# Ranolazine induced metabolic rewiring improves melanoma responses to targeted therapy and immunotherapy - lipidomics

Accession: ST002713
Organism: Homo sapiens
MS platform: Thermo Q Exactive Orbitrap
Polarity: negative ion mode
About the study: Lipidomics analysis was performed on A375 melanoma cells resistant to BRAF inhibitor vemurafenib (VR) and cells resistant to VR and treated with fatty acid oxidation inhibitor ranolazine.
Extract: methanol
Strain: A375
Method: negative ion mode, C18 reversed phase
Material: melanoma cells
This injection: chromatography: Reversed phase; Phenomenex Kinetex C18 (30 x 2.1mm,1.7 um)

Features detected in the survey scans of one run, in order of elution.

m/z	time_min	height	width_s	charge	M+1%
346.056	0.79	3.0e4	18	-	-
715.276	0.79	2.1e4	8	1	58
209.154	0.79	1.8e4	14	-	-
209.849	0.79	1.1e4	28	-	-
331.214	0.79	1.0e4	6	-	-
191.082	0.79	9.6e3	23	-	-
455.111	0.80	1.2e5	13	-	-
418.135	0.80	3.0e4	10	-	-
196.894	0.80	2.3e4	20	-	-
192.114	0.80	1.6e4	27	-	-
221.958	0.80	1.4e4	46	-	-
301.906	0.80	1.4e4	23	-	-
271.941	0.80	1.4e4	89	-	-
261.135	0.80	1.4e4	18	-	-
285.932	0.80	1.3e4	18	-	-
139.050	0.80	1.3e4	30	-	-
196.109	0.80	1.3e4	20	-	-
246.981	0.80	1.2e4	13	-	-
214.906	0.80	1.2e4	35	-	-
473.056	0.80	1.0e4	3	-	-
218.999	0.80	1.0e4	5	-	-
156.102	0.80	9.8e3	7	-	-
282.245	0.80	9.3e3	10	-	-
255.215	0.80	7.5e3	5	-	-
396.111	0.80	3.2e4	6	-	-
421.134	0.80	2.5e4	10	-	-
162.019	0.80	2.5e4	128	-	-
132.056	0.80	2.0e4	30	-	-
341.109	0.80	1.5e4	112	-	-
205.109	0.80	1.4e4	26	-	-
475.072	0.80	1.3e4	15	-	-
235.120	0.80	1.2e4	6	-	-
317.125	0.80	1.1e4	9	-	-
163.076	0.80	1.0e4	10	-	-
180.102	0.80	1.0e4	19	-	-
188.129	0.80	8.2e3	8	-	-
220.996	0.81	2.5e4	97	-	-
255.247	0.81	1.6e4	11	-	-
371.170	0.81	1.2e4	2	-	-
259.022	0.81	1.1e4	14	-	-
221.082	0.81	1.1e4	6	-	-
376.918	0.81	9.7e3	3	-	-
259.082	0.81	9.3e3	5	-	-
167.107	0.81	8.7e3	8	-	-
218.006	0.82	6.8e4	110	-	-
237.974	0.82	2.7e4	4	-	-
417.102	0.82	1.7e4	9	-	-
182.861	0.82	1.5e4	28	-	-
316.213	0.82	1.4e4	72	-	-
218.958	0.82	1.2e4	30	-	-
373.130	0.82	1.1e4	8	-	-
253.144	0.82	9.2e3	4	-	-
297.280	0.82	7.7e3	4	-	-
206.093	0.82	1.6e4	18	-	-
146.071	0.82	1.4e4	23	-	-
417.077	0.82	1.4e4	3	-	-
223.145	0.82	1.1e4	21	-	-
135.894	0.83	6.4e4	26	-	-
416.914	0.83	1.9e4	10	-	-
156.066	0.83	1.6e4	44	-	-
361.242	0.83	1.4e4	25	-	-
239.140	0.83	9.7e3	16	-	-
327.182	0.83	7.1e3	3	-	-
136.890	0.84	1.6e5	12	-	-
169.097	0.84	2.3e4	45	-	-
169.061	0.84	1.2e4	26	-	-
236.104	0.84	1.1e4	10	-	-
180.855	0.84	1.1e4	15	-	-
459.061	0.84	9.8e3	6	-	-
250.120	0.84	9.6e3	4	-	-
203.904	0.84	9.5e3	5	-	-
140.082	0.84	9.5e3	6	-	-
177.066	0.84	8.7e3	3	-	-
233.103	0.84	8.4e3	5	-	-
192.077	0.85	1.3e4	29	-	-
209.093	0.85	9.2e3	11	-	-
229.181	0.85	9.1e3	4	-	-
179.856	0.85	8.5e3	3	-	-
247.120	0.85	7.6e3	7	-	-
255.135	0.85	1.0e4	27	-	-
176.949	0.85	9.5e3	20	-	-
206.850	0.85	9.4e3	9	-	-
195.077	0.85	9.4e3	3	-	-
221.067	0.85	9.1e3	22	-	-
171.077	0.85	8.6e3	10	-	-
168.077	0.85	8.6e3	3	-	-
138.066	0.85	6.4e3	4	-	-
224.140	0.86	1.2e4	28	-	-
132.922	0.86	1.1e4	35	-	-
186.113	0.86	1.1e4	39	-	-
314.198	0.86	8.8e3	7	-	-
206.906	0.86	8.8e3	6	-	-
154.050	0.87	1.3e4	38	-	-
146.081	0.87	9.8e3	3	-	-
157.061	0.87	8.1e3	19	-	-
136.891	0.87	1.6e5	15	-	-
237.971	0.87	1.2e4	7	-	-
132.899	0.88	2.3e4	22	-	-
212.104	0.88	1.6e4	28	-	-
141.055	0.88	1.5e4	54	-	-
362.970	0.88	1.4e4	8	-	-
210.848	0.88	1.1e4	17	-	-
418.045	0.89	2.1e4	5	-	-
192.981	0.89	1.5e4	31	-	-
179.859	0.89	1.5e4	28	-	-
232.061	0.89	9.0e3	40	-	-
220.960	0.89	8.6e3	3	-	-
268.942	0.89	7.6e3	5	-	-
146.968	0.89	7.0e3	3	-	-
166.061	0.89	7.0e3	6	-	-
174.992	0.89	2.9e4	51	-	-
398.983	0.89	9.7e3	4	-	-
148.969	0.89	6.9e3	3	-	-
237.974	0.90	1.8e4	16	-	-
182.856	0.90	1.3e4	30	-	-
185.093	0.90	1.0e4	19	-	-
227.207	0.90	6.2e3	4	-	-
318.981	0.91	5.3e4	10	-	-
415.198	0.91	8.3e3	6	-	-
327.182	0.91	7.9e3	2	-	-
355.177	0.91	7.1e3	6	-	-
177.103	0.91	7.7e3	12	-	-
305.023	0.91	6.8e3	5	-	-
208.950	0.92	3.1e4	72	-	-
417.060	0.92	1.7e4	3	-	-
212.849	0.92	1.7e4	26	-	-
219.007	0.92	1.3e4	59	-	-
134.896	0.92	1.0e4	24	-	-
231.124	0.92	9.1e3	23	-	-
225.025	0.92	7.9e3	6	-	-
329.197	0.92	7.4e3	4	-	-
347.040	0.92	8.9e3	5	-	-
165.055	0.92	8.8e3	4	-	-
234.988	0.92	7.4e3	5	-	-
433.150	0.93	1.9e4	18	-	-
147.019	0.93	9.0e3	34	-	-
344.244	0.93	7.7e3	4	-	-
253.108	0.93	7.6e3	4	-	-
299.027	0.94	9.0e3	2	-	-
221.129	0.94	7.8e3	9	-	-
283.029	0.94	7.2e3	11	-	-
283.248	0.94	6.9e3	9	-	-
357.135	0.95	5.3e4	14	-	-
194.082	0.95	7.2e3	8	-	-
392.966	0.95	6.4e3	6	-	-
255.222	0.96	1.6e4	12	-	-
127.075	0.96	8.8e3	37	-	-
243.087	0.96	8.2e3	11	-	-
161.071	0.96	8.2e3	8	-	-
281.139	0.96	7.3e3	4	-	-
142.086	0.96	6.2e3	2	-	-
358.138	0.97	1.4e4	16	-	-
235.964	0.97	1.2e4	43	-	-
156.102	0.97	6.8e3	3	-	-
216.992	0.98	5.8e3	6	-	-
327.145	0.98	5.5e3	3	-	-
235.961	0.99	1.2e4	87	-	-
369.925	0.99	1.1e4	24	-	-
237.978	0.99	9.8e3	14	-	-
161.035	0.99	6.9e3	6	-	-
165.103	1.00	8.2e3	11	-	-
261.135	1.00	8.0e3	26	-	-
303.145	1.00	6.5e3	6	-	-
247.119	1.00	6.5e3	5	-	-
174.946	1.00	6.4e3	3	-	-
202.029	1.00	8.3e3	4	-	-
385.187	1.00	6.0e3	3	-	-
189.030	1.00	5.7e3	4	-	-
211.919	1.01	9.1e3	43	-	-
593.123	1.01	6.8e3	3	-	-
174.067	1.01	6.5e3	4	-	-
206.850	1.02	6.7e3	4	-	-
241.072	1.02	1.1e4	11	-	-
347.040	1.02	7.3e3	4	-	-
489.177	1.03	1.2e4	9	-	-
142.086	1.03	7.0e3	5	-	-
295.912	1.04	9.0e3	11	-	-
399.203	1.04	5.3e3	3	-	-
251.060	1.05	1.1e4	27	-	-
225.025	1.06	8.3e3	6	-	-
403.271	1.06	7.4e3	4	-	-
277.145	1.06	1.0e4	30	-	-
137.060	1.06	7.2e3	12	-	-
228.124	1.07	7.8e3	7	-	-
188.129	1.07	6.7e3	7	-	-
299.044	1.08	7.2e3	6	-	-
359.208	1.08	6.1e3	4	-	-
157.035	1.08	5.3e3	3	-	-
299.027	1.09	7.6e3	12	-	-
156.102	1.09	5.4e3	4	-	-
282.244	1.09	6.1e3	6	-	-
276.941	1.10	8.6e3	3	-	-
399.980	1.10	6.5e3	4	-	-
283.281	1.10	6.0e3	6	-	-
297.280	1.11	7.7e3	5	-	-
289.166	1.11	6.1e3	4	-	-
180.066	1.11	8.9e3	19	-	-
253.108	1.12	7.5e3	3	-	-
216.992	1.12	5.5e3	5	-	-
216.853	1.13	2.2e4	108	-	-
151.075	1.13	9.9e3	28	-	-
337.237	1.13	8.3e3	9	-	-
130.058	1.13	7.2e3	11	-	-
163.039	1.13	6.5e3	4	-	-
344.245	1.13	9.4e3	13	-	-
267.160	1.13	7.9e3	9	-	-
301.906	1.13	6.6e3	4	-	-
317.125	1.13	6.1e3	3	-	-
237.974	1.14	1.6e4	6	-	-
147.055	1.14	6.7e3	9	-	-
473.276	1.14	6.4e3	2	-	-
371.171	1.14	7.4e3	5	-	-
178.884	1.14	6.2e3	9	-	-
174.954	1.15	2.3e4	66	-	-
238.948	1.15	7.7e3	9	-	-
161.035	1.15	7.3e3	9	-	-
142.924	1.16	6.0e3	7	-	-
190.985	1.16	2.6e4	85	-	-
411.936	1.16	6.8e3	10	-	-
212.979	1.16	6.3e3	2	-	-
178.087	1.16	5.6e3	3	-	-
223.134	1.17	1.7e4	19	-	-
289.087	1.17	1.3e4	7	-	-
239.067	1.17	1.2e4	26	-	-
361.224	1.17	9.8e3	21	-	-
234.988	1.17	7.9e3	22	-	-
165.018	1.17	7.0e3	4	-	-
431.193	1.17	6.8e3	3	-	-
431.301	1.17	5.7e3	9	-	-
311.187	1.18	2.2e4	10	-	-
301.202	1.18	1.1e4	37	-	-
429.080	1.18	1.0e4	5	-	-
393.963	1.18	9.0e3	39	-	-
394.976	1.18	6.9e3	4	-	-
195.066	1.18	6.6e3	8	-	-
281.213	1.18	6.3e3	4	-	-
210.848	1.18	5.8e3	6	-	-
191.983	1.19	8.6e4	96	-	-
325.079	1.19	1.0e4	34	-	-
314.198	1.19	8.9e3	27	-	-
185.093	1.19	8.7e3	7	-	-
183.077	1.19	8.4e3	9	-	-
142.086	1.19	7.8e3	5	-	-
137.035	1.19	6.9e3	7	-	-
231.978	1.19	6.8e3	7	-	-
489.271	1.19	6.7e3	7	-	-
143.034	1.19	6.1e3	4	-	-
133.040	1.19	5.5e3	2	-	-
370.923	1.20	1.1e4	36	-	-
297.280	1.20	7.7e3	7	-	-
169.061	1.20	6.7e3	3	-	-
276.941	1.20	6.2e3	5	-	-
293.176	1.21	3.6e4	14	1	20
341.197	1.21	9.1e3	7	-	-
251.202	1.21	7.7e3	14	-	-
180.102	1.21	7.5e3	5	-	-
195.905	1.21	7.4e3	7	-	-
259.082	1.21	6.9e3	2	-	-
177.967	1.21	2.7e4	75	-	-
401.182	1.21	9.5e3	3	-	-
343.140	1.21	6.9e3	10	-	-
209.082	1.21	5.8e3	3	-	-
345.192	1.22	7.8e3	12	-	-
221.154	1.22	7.0e3	3	-	-
317.125	1.22	6.2e3	3	-	-
234.963	1.23	8.7e3	45	-	-
238.975	1.23	8.6e3	16	-	-
176.949	1.23	8.4e3	21	-	-
411.936	1.23	7.6e3	5	-	-
399.239	1.23	6.7e3	2	-	-
283.029	1.23	5.9e3	3	-	-
226.145	1.23	6.8e3	11	-	-
368.977	1.24	9.3e4	5	1	9
248.080	1.24	5.4e4	11	2	23
412.967	1.24	3.7e4	4	-	-
497.168	1.24	3.4e4	11	1	32
237.973	1.24	1.5e4	6	-	-
171.077	1.24	6.9e3	3	-	-
184.061	1.24	6.6e3	5	-	-
200.092	1.24	6.3e3	4	-	-
249.150	1.25	9.6e3	12	-	-
237.978	1.25	9.4e3	4	-	-
369.192	1.25	8.0e3	4	-	-
221.067	1.25	7.6e3	7	-	-
299.044	1.25	7.0e3	7	-	-
225.032	1.25	5.9e3	3	-	-
165.055	1.26	7.6e3	25	-	-
341.161	1.26	7.2e3	14	-	-
297.171	1.26	6.5e3	13	-	-
255.251	1.26	5.6e3	4	-	-
224.027	1.27	6.6e4	10	-	-
240.058	1.27	2.8e4	9	-	-
241.056	1.27	2.4e4	10	-	-
228.169	1.27	1.1e4	46	-	-
203.092	1.27	7.0e3	4	-	-
251.129	1.27	6.6e3	3	-	-
283.281	1.27	6.4e3	6	-	-
207.102	1.27	5.7e3	4	-	-
148.969	1.27	9.8e3	41	-	-
281.176	1.27	7.8e3	12	-	-
593.123	1.27	7.8e3	13	-	-
289.166	1.27	7.1e3	6	-	-
311.150	1.28	6.7e3	5	-	-
281.140	1.28	6.4e3	4	-	-
220.960	1.29	9.4e3	45	-	-
417.192	1.29	7.9e3	9	-	-
489.234	1.29	6.5e3	2	-	-
299.027	1.29	6.2e3	6	-	-
189.030	1.29	5.1e3	2	-	-
218.999	1.30	8.5e3	17	-	-
303.233	1.30	8.4e3	28	-	-
501.271	1.30	6.0e3	9	-	-
218.958	1.30	5.6e3	3	-	-
445.187	1.31	1.5e4	19	-	-
235.986	1.31	9.5e3	6	-	-
187.009	1.31	8.7e3	21	-	-
251.129	1.31	7.7e3	3	-	-
392.965	1.31	7.7e3	8	-	-
185.911	1.31	6.5e3	4	-	-
237.974	1.31	1.3e4	7	-	-
215.051	1.31	1.2e4	19	-	-
459.224	1.31	8.2e3	7	-	-
303.182	1.31	7.7e3	6	-	-
182.921	1.31	7.3e3	13	-	-
198.113	1.31	6.9e3	9	-	-
419.229	1.32	1.0e4	23	-	-
166.050	1.32	8.3e3	27	-	-
221.155	1.32	8.0e3	12	-	-
385.223	1.32	7.2e3	4	-	-
289.166	1.32	7.0e3	10	-	-
477.270	1.32	6.7e3	4	-	-
475.292	1.32	6.2e3	3	-	-
447.135	1.33	3.4e4	18	1	25
411.239	1.33	2.1e4	5	-	-
504.061	1.33	1.6e4	4	-	-
237.978	1.33	1.2e4	8	-	-
399.203	1.33	8.0e3	13	-	-
445.208	1.33	7.9e3	13	-	-
182.856	1.33	6.8e3	3	-	-
461.276	1.33	6.6e3	3	-	-
232.975	1.33	6.6e4	2	-	-
191.128	1.33	3.0e4	2	-	-
251.165	1.33	8.1e3	11	-	-
231.978	1.33	7.6e3	3	-	-
215.885	1.33	7.2e3	4	-	-
161.035	1.33	6.6e3	8	-	-
483.260	1.34	9.2e3	3	-	-
255.251	1.34	6.4e3	2	-	-
281.213	1.34	6.1e3	8	-	-
355.213	1.35	7.1e3	8	-	-
282.958	1.35	6.4e3	2	-	-
255.088	1.35	1.5e4	23	-	-
132.922	1.35	8.5e3	14	-	-
411.936	1.35	7.5e3	4	-	-
477.234	1.35	7.1e3	3	-	-
160.935	1.36	3.1e4	69	-	-
373.223	1.36	7.1e3	5	-	-
223.097	1.36	6.2e3	8	-	-
443.265	1.37	6.7e3	3	-	-
238.948	1.37	6.2e3	2	-	-
180.102	1.37	6.0e3	5	-	-
177.055	1.38	7.3e3	2	-	-
399.239	1.39	1.0e4	24	-	-
369.192	1.39	8.9e3	10	-	-
501.271	1.39	8.5e3	2	-	-
281.176	1.39	8.5e3	5	-	-
299.114	1.39	7.6e3	6	-	-
253.108	1.39	7.2e3	16	-	-
403.234	1.39	6.6e3	8	-	-
337.237	1.39	6.1e3	3	-	-
375.239	1.39	1.3e4	22	-	-
237.973	1.39	1.1e4	7	-	-
221.067	1.39	7.2e3	3	-	-
457.281	1.39	7.0e3	7	-	-
303.182	1.39	6.6e3	4	-	-
323.186	1.39	6.6e3	4	-	-
517.265	1.39	5.5e3	2	-	-
315.218	1.40	9.4e3	12	-	-
369.925	1.41	7.3e3	2	-	-
435.122	1.41	2.5e4	4	-	-
228.160	1.41	8.1e3	19	-	-
533.297	1.41	8.0e3	8	-	-
198.864	1.41	7.5e3	12	-	-
401.182	1.41	7.4e3	8	-	-
189.030	1.41	6.9e3	6	-	-
267.160	1.42	8.8e3	7	-	-
231.124	1.42	7.3e3	21	-	-
251.202	1.42	6.4e3	5	-	-
137.035	1.42	6.3e3	5	-	-
237.974	1.43	1.3e4	6	-	-
190.098	1.43	9.3e3	2	-	-
489.234	1.43	8.3e3	5	-	-
417.250	1.43	7.7e3	10	-	-
142.924	1.43	7.6e3	17	-	-
238.975	1.43	7.5e3	6	-	-
354.062	1.43	6.3e3	3	-	-
200.092	1.43	6.9e3	3	-	-
234.988	1.43	5.6e3	3	-	-
303.145	1.44	7.4e3	25	-	-
238.948	1.44	7.1e3	2	-	-
